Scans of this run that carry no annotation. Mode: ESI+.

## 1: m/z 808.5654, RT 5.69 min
184.0732:12 222.0893:1 264.2687:3 530.5281:2 537.3456:3 548.5408:5 550.3470:2 621.4377:2 623.5032:3 649.4340:2 650.4405:6 666.4341:2 710.5911:22 728.6058:5 808.5697:100

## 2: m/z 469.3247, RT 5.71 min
59.0623:2 60.0432:1 88.1140:10 102.1294:5 240.2291:1 253.2956:3 329.1688:7 329.1949:4 338.3566:2 351.3897:2 368.3857:10 381.3951:2 382.4042:31 409.2135:2 411.4407:2 434.4278:2 451.4023:2 451.4520:5 452.4233:2 452.4459:5 452.4665:3 469.3289:100

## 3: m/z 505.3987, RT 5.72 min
59.0629:15 115.0898:4 175.1276:1 283.3153:2 321.3180:3 418.3723:4 418.4012:4 428.4223:1 447.3975:15 447.4445:2 470.3493:2 488.3303:4 505.4057:100

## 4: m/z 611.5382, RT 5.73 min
59.0632:1 83.0869:1 97.1022:1 203.1749:1 298.3533:3 387.1170:2 443.1786:4 499.2388:21 524.5163:2 555.2997:16 555.3404:4 609.4056:1 611.5400:100

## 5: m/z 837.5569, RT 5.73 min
577.5226:37 652.5376:23 696.5076:100

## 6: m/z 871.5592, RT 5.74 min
472.4239:4 505.2484:4 611.5408:100 871.5585:63

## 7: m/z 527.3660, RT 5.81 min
59.0632:5 299.3519:3 303.1151:5 359.1767:22 415.2436:54 471.3011:43 492.3999:2 527.3631:100

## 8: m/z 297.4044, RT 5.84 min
121.0280:10 149.0239:99 150.0272:100 205.0842:10 206.0882:25 280.1625:39

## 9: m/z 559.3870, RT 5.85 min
279.0898:6 298.3469:4 335.1420:6 391.2040:32 447.2730:39 503.3303:100 513.3354:6 559.3890:30

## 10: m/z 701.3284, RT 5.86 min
184.0736:8 575.5014:100

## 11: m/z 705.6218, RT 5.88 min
184.0732:100 185.0764:41 186.0776:19 687.5693:7

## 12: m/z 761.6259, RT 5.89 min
184.0735:29 703.5776:100

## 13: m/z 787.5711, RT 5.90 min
184.0731:18 191.1438:5 396.4528:6 397.4628:6 601.5185:11 602.5245:99 603.5364:100 647.5081:10 770.5161:5

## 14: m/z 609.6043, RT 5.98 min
533.5457:15 534.5314:8 551.5469:100 609.6021:18

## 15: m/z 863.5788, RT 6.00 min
677.5483:11 678.5542:100

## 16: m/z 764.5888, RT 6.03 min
184.0741:5 337.2748:9 579.5272:6 623.5039:100 706.5395:28

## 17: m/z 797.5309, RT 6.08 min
184.0738:100 185.0845:39 186.0722:39 195.0035:51 211.0855:20 339.2939:19 361.2720:66 361.2883:20 362.2746:46 363.2924:20 389.3210:70 390.3110:55 436.2537:36 436.2713:58 437.2735:46 597.5303:25 612.5372:57 614.5417:26 628.5340:35 652.5524:35 654.5640:27 739.5701:28 780.5435:29

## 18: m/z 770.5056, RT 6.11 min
184.0739:100 627.5347:71 629.5568:5 646.4870:4 711.4351:40 753.5394:15 770.4975:86

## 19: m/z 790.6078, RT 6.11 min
184.0737:13 604.5368:6 605.5424:30 732.5546:100

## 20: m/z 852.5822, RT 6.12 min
264.2678:10 281.0496:8 283.0461:4 341.0243:6 342.0133:5 355.0705:23 356.0708:15 357.0674:19 371.1026:13 372.0999:9 373.0973:11 429.0865:9 431.0879:10 445.1214:5 446.1190:5 447.1235:7 574.5588:23 592.5698:22 653.5493:8 667.5535:17 754.6194:100 765.4694:11 772.6306:31 794.5664:16 806.5623:15 817.2149:13 852.5940:90

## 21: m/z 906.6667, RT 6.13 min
629.5508:100 732.5538:5 889.5792:15

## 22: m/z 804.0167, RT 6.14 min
184.0725:25 298.3448:6 339.2966:5 396.4202:6 408.4450:6 413.2707:12 414.2605:5 603.5385:6 604.5210:26 617.5670:10 618.5517:100 619.5715:10 662.5237:8 688.6022:4 745.4818:7 783.5508:11

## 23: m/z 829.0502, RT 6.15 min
146.9819:5 623.5026:9 645.4816:100 646.4871:51 769.4716:92 770.4808:56

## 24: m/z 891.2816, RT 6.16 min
59.0638:5 184.0723:13 613.5624:15 614.5605:49 631.5408:3 705.5782:2 706.5886:19 706.6302:4 717.5878:32 806.5768:22 807.5665:2 808.5735:4 832.5714:5 832.6078:2 833.5895:52 874.5854:23 891.2800:100

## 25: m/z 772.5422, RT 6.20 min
336.2894:6 339.2895:35 385.2742:18 388.2605:10 434.2665:3 506.2883:1 508.2849:1 587.5382:3 631.5091:6 754.5272:2 772.5411:100

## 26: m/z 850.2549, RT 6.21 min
184.0708:3 223.0629:3 266.9985:3 281.0533:8 297.0819:2 341.0191:9 355.0706:30 371.0999:24 415.0426:2 429.0877:11 445.1208:15 503.1118:5 519.1337:4 577.1252:2 590.5610:6 623.5034:10 651.5420:6 665.5496:34 732.5614:9 733.5593:3 792.5334:2 792.5735:12 792.6168:2 806.5562:2 806.5856:2 815.1922:6 815.2209:9 850.2509:100

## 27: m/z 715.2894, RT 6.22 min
184.0737:14 288.2455:5 313.2772:7 420.3181:6 573.4916:7 574.4958:100 599.4799:18 600.4999:46 600.5290:13 698.4898:27 698.5153:22 712.5210:18

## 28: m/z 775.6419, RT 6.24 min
184.0732:20 590.5594:17 613.5920:4 717.5903:100 775.6329:16

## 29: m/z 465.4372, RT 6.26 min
58.0699:6 98.1000:5 168.1389:98 392.3784:6 447.4161:7 465.4373:100

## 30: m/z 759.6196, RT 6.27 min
125.0004:7 184.0732:100 185.0760:39 757.1477:11

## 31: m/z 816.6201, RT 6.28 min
184.0732:13 631.5571:7 758.5697:100 816.6206:22

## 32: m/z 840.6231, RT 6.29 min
184.0734:7 655.5663:20 699.5352:100 782.5694:62

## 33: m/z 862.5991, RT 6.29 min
264.2704:11 584.5809:6 597.4888:4 602.5881:21 620.6056:5 677.5541:36 721.5186:21 759.4313:7 764.6406:100 780.5536:38 782.6500:26 802.4691:20 819.5012:8 844.6071:5

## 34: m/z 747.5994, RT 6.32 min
184.0729:100 185.0753:6 310.3101:4 339.2894:9 340.2941:9 604.5394:55 730.5583:11

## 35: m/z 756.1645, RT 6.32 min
184.0737:100 185.0704:22 264.2726:12 410.4147:5 550.4994:6 551.4884:4 558.5811:8 571.4590:6 576.5750:12 583.5515:20 584.5503:6 612.5392:7 615.5278:18 627.5028:24 627.5221:5 627.5349:14 697.4590:7 697.5093:5 738.6239:36 738.6527:5 739.5153:10

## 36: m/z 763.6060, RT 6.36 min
184.0730:11 185.0772:2 577.5154:2 578.5202:17 579.5379:2 580.5236:1 580.5528:1 622.4855:2 623.5026:1 720.4545:1 763.5999:100

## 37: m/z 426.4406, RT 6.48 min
58.0689:2 59.0637:39 282.3202:2 338.3792:20 340.3933:6 342.3279:2 352.3807:11 352.4025:2 368.3853:30 368.4028:10 370.3353:5 385.2799:4 391.4013:3 409.4102:7 426.4397:100

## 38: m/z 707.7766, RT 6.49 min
184.0736:4 340.3945:100 707.7751:13

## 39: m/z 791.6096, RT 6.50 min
605.5510:14 606.5531:100 650.5240:5

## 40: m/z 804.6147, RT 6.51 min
184.0745:12 605.5532:72 619.5649:6 621.4869:7 745.4888:7 746.5652:100

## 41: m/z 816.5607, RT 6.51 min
184.0728:14 631.5652:95 675.5347:100 758.5704:21

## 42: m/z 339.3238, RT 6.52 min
57.0698:6 59.0667:24 102.0889:29 171.0307:15 256.0932:27 256.9617:100 279.0484:85 322.2191:10

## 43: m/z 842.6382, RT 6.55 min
184.0730:11 657.5776:24 784.5845:100

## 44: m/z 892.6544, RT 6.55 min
184.0732:9 615.5703:6 650.6318:4 707.5912:17 794.6534:7 812.6810:5 834.5989:100

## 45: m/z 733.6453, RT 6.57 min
184.0739:100 185.0767:34 186.0785:14 715.6009:5

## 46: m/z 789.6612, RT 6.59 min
184.0735:14 603.5356:10 604.5377:100 605.5527:28 731.6068:41

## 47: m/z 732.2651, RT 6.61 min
184.0738:100 185.0771:14

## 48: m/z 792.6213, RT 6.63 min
184.0736:29 605.5477:5 606.5531:6 607.5581:31 651.5359:19 734.5699:100

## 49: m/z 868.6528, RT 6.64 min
184.0737:9 591.5694:6 683.5988:24 810.6009:100

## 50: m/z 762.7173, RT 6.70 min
125.0003:8 184.0734:100 185.0759:57 186.0776:34 760.1582:13

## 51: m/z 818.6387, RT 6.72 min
184.0733:13 677.5505:5 760.5841:100 818.6323:23

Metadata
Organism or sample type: Mus musculus
Study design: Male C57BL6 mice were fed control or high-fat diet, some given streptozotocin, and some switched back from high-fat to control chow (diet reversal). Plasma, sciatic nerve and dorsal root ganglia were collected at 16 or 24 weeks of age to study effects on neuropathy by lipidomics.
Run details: treatment: control diet; strain: C57BL/6; time: 24 weeks of age; material: dorsal root ganglia
Dataset: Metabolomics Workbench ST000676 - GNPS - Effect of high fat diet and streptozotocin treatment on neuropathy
